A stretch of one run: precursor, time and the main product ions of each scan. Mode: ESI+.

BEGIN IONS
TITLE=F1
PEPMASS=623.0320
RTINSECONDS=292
289.9326 75
331.9446 126
351.9513 96
393.9640 255
413.9712 163
415.9662 133
455.9828 203
457.9776 68
475.9896 240
477.9854 379
540.0041 999
541.0076 99
558.0153 313
623.0319 838
END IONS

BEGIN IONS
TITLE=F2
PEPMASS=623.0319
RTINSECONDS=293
289.9319 77
331.9445 146
351.9524 100
393.9644 266
413.9711 164
415.9668 149
455.9832 213
457.9779 75
475.9904 247
477.9855 400
540.0042 999
541.0070 101
558.0149 337
623.0317 870
END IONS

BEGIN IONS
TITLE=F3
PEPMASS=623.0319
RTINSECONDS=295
289.9319 78
331.9445 124
351.9516 93
393.9638 244
413.9707 156
415.9671 143
455.9833 200
457.9777 61
475.9890 219
477.9850 374
540.0037 999
541.0069 100
558.0139 325
623.0316 868
END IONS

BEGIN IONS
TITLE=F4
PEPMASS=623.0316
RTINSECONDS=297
289.9314 76
331.9447 140
351.9520 101
393.9630 243
413.9706 159
415.9671 132
455.9829 213
457.9793 76
475.9890 258
477.9855 388
540.0034 999
541.0062 95
558.0148 339
623.0312 879
END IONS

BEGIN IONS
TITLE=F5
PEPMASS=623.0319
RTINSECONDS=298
289.9318 76
331.9446 133
351.9518 106
393.9633 251
413.9703 160
415.9666 147
455.9824 207
457.9788 68
475.9898 239
477.9848 393
540.0042 999
541.0068 100
558.0142 326
623.0309 869
END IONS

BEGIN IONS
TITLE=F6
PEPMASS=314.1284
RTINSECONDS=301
130.9801 44
148.9917 40
184.0959 71
212.0937 149
268.0838 999
269.0866 177
286.0975 95
END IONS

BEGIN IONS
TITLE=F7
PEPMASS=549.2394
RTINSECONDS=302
130.9806 90
148.9921 106
163.0564 56
419.1790 159
437.1857 69
438.1878 54
457.1900 290
458.1893 168
475.2012 999
476.2025 299
477.2003 56
493.2100 264
494.2188 119
546.4892 66
END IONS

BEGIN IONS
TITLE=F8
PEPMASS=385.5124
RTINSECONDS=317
149.0228 160
167.0376 140
207.0153 176
223.0482 472
224.0468 66
225.0278 999
226.0313 102
227.0089 77
266.9868 56
281.0413 141
284.9943 48
299.0495 570
300.0469 60
383.1946 178
END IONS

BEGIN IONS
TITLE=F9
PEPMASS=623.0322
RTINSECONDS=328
289.9326 90
331.9443 146
351.9520 118
393.9642 265
413.9709 176
415.9657 151
455.9830 219
457.9787 69
475.9893 262
477.9849 379
540.0039 999
541.0053 114
558.0145 319
623.0316 881
END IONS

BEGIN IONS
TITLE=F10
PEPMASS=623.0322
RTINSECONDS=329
289.9322 73
331.9440 153
351.9515 105
393.9644 238
413.9711 164
415.9656 137
455.9837 233
457.9778 70
475.9890 239
477.9855 396
540.0043 999
541.0056 96
558.0140 322
623.0312 803
END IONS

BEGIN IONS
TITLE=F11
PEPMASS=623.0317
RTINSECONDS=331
289.9328 83
331.9443 132
351.9513 100
393.9644 272
413.9705 151
415.9665 149
455.9827 191
457.9786 70
475.9897 235
477.9850 406
540.0037 999
541.0070 100
558.0142 339
623.0317 900
END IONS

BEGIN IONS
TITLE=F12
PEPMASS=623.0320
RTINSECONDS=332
289.9316 78
331.9445 149
351.9513 85
393.9641 248
413.9715 151
415.9662 123
455.9824 221
457.9799 63
475.9895 237
477.9861 370
540.0040 999
541.0056 97
558.0151 312
623.0310 853
END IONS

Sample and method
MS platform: impact HD
Run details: run type: pooled QC
Data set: Human Skin Microbiome Isolates
Tags: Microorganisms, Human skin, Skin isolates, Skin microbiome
